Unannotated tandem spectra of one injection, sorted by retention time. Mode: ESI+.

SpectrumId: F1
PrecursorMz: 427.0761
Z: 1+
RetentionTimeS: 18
158.996 15
170.996 22
177.007 13
189.007 20
201.007 36
219.017 31
243.017 36
261.028 100
265.019 17
279.039 57
291.038 14
307.033 15
321.049 50
427.074 26
END

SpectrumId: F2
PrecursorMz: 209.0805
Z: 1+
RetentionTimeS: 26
55.018 31
71.049 9
84.960 13
87.044 13
99.044 9
103.054 9
121.065 21
131.049 11
145.028 13
149.060 33
177.054 100
191.070 18
191.082 14
209.077 57
END

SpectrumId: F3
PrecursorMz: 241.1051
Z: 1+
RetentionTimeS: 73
89.060 11
95.049 14
95.085 10
99.044 18
123.080 10
159.969 9
177.980 11
181.050 15
181.085 15
195.122 16
205.122 9
223.095 16
223.132 12
241.104 100
END

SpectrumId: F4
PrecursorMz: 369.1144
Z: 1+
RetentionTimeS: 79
69.070 5
70.065 5
71.079 4
93.979 5
130.158 5
137.060 5
139.076 6
164.921 4
167.070 10
323.091 10
350.970 6
369.115 100
END

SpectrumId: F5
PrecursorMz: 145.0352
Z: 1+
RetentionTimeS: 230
62.929 3
71.049 3
85.028 3
97.008 3
98.060 4
99.044 7
104.008 2
117.070 2
118.065 2
121.966 27
122.019 100
123.022 2
127.039 3
145.035 16
END

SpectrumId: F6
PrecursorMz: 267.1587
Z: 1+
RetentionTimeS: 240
93.070 15
95.086 14
99.044 26
109.065 14
121.101 15
123.080 14
167.106 14
189.127 15
191.107 18
209.117 32
224.052 25
231.138 20
249.148 39
267.157 100
END

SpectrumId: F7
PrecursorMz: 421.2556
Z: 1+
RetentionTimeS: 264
81.070 1
107.085 1
123.042 1
123.080 1
125.096 2
137.060 2
167.070 1
217.142 1
227.127 2
229.143 2
269.175 1
387.200 2
403.251 3
421.260 100
END

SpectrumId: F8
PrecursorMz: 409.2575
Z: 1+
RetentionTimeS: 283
71.049 11
99.044 19
107.085 11
109.065 11
119.085 10
123.044 9
123.080 12
125.096 16
127.112 9
137.096 9
205.122 9
223.132 11
391.252 12
409.257 100
END

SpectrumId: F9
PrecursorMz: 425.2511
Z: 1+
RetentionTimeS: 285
81.070 11
93.070 10
95.085 15
97.065 9
107.085 12
125.096 18
135.080 12
153.091 13
163.112 12
211.094 12
213.112 9
227.127 12
267.120 13
425.255 100
END

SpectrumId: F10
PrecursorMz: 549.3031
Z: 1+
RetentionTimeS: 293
93.070 3
95.086 3
107.086 3
125.096 4
137.060 3
163.074 3
167.070 3
184.073 5
227.127 3
335.182 4
407.203 5
491.259 3
531.294 7
549.304 100
END

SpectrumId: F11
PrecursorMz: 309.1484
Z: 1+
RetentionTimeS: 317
107.049 41
133.065 46
137.060 56
147.044 16
147.080 17
161.060 36
162.067 59
185.096 20
229.086 18
235.075 42
255.101 16
267.101 20
277.122 20
309.151 100
END

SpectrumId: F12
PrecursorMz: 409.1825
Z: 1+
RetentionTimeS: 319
55.055 3
67.054 5
81.070 10
93.070 3
95.085 6
97.101 6
105.070 4
107.085 7
109.065 3
109.101 3
125.096 10
147.117 4
189.112 5
409.177 100
END

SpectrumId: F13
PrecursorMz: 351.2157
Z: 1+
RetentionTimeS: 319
71.086 27
81.070 11
93.070 10
95.085 9
99.044 9
99.080 27
107.085 8
155.070 17
181.122 12
184.064 11
253.143 8
315.195 9
333.205 20
351.214 100
END

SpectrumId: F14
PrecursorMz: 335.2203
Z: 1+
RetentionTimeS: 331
81.070 6
95.085 6
107.085 6
109.101 8
125.096 10
127.112 6
133.101 6
173.132 10
199.148 7
201.164 8
271.205 15
289.216 10
317.210 12
335.219 100
END

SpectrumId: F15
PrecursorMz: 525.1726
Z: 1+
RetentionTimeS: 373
57.034 5
81.070 5
83.085 4
93.070 4
95.085 5
97.101 4
99.044 3
107.085 4
109.101 5
125.096 6
157.083 3
199.169 7
305.099 3
525.169 100
END

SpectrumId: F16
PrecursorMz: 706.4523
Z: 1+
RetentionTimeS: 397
81.070 54
83.085 53
93.070 50
95.085 64
97.101 50
107.085 91
109.101 80
125.096 66
163.112 47
189.112 62
227.126 48
257.153 55
465.300 100
483.311 82
END

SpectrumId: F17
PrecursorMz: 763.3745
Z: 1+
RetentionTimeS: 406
71.086 2
89.060 3
105.033 2
125.096 3
146.982 14
163.075 2
189.112 3
203.044 3
221.055 5
227.127 4
321.143 17
365.136 12
421.232 100
422.236 12
END

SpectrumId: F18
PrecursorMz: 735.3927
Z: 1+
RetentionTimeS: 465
89.061 1
133.088 1
239.087 1
615.443 15
616.445 3
735.390 100
END

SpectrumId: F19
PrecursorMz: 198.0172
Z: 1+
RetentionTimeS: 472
69.070 2
73.029 3
74.937 6
81.070 3
91.054 19
92.948 3
95.086 3
115.964 100
125.002 2
133.975 55
151.039 5
156.991 61
158.154 3
179.071 2
END

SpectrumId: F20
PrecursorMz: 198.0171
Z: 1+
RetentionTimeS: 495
69.070 3
74.937 7
81.070 2
91.054 23
92.948 3
95.085 3
97.065 2
115.964 100
133.975 56
151.039 5
156.991 61
158.154 4
179.071 2
181.102 2
END

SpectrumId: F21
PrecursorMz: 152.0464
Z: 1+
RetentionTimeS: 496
69.993 2
78.999 4
88.004 31
89.002 9
91.009 1
97.009 5
98.007 1
100.014 6
111.020 100
112.018 29
115.964 7
117.959 2
133.974 3
138.980 4
END

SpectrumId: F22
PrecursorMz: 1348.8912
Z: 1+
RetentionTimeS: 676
685.434 100
686.437 51
687.440 5
726.460 11
727.464 6
END

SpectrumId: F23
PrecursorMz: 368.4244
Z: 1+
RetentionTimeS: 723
57.070 1
60.081 3
71.085 1
90.977 15
158.964 4
184.889 1
324.326 1
368.425 100
END

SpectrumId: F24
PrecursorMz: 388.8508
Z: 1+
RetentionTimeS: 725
90.977 10
184.889 100
185.889 8
252.876 52
253.876 4
268.063 2
269.248 2
320.863 7
328.181 3
342.196 5
358.191 38
359.194 13
360.202 19
361.209 3
END

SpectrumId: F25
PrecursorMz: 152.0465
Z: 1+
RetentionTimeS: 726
69.993 7
70.991 2
78.999 11
79.996 3
88.004 23
89.002 6
91.008 9
98.961 1
111.020 100
112.018 27
115.964 19
117.959 5
138.980 4
139.988 2
END

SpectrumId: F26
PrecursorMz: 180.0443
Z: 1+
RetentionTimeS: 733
56.965 80
72.937 6
97.991 45
98.961 7
111.968 18
113.964 27
116.002 25
116.972 100
129.979 8
131.974 14
139.018 10
139.988 76
154.990 6
157.974 7
END

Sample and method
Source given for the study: built environment
Mass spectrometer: Q Exactive
Preparation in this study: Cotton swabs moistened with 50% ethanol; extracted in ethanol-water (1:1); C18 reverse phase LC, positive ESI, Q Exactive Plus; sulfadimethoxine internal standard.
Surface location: fridge handle
Setting: office building
Material: metal surface swab
Extract: 50% ethanol
Method: C18 positive ESI Q Exactive Plus
Data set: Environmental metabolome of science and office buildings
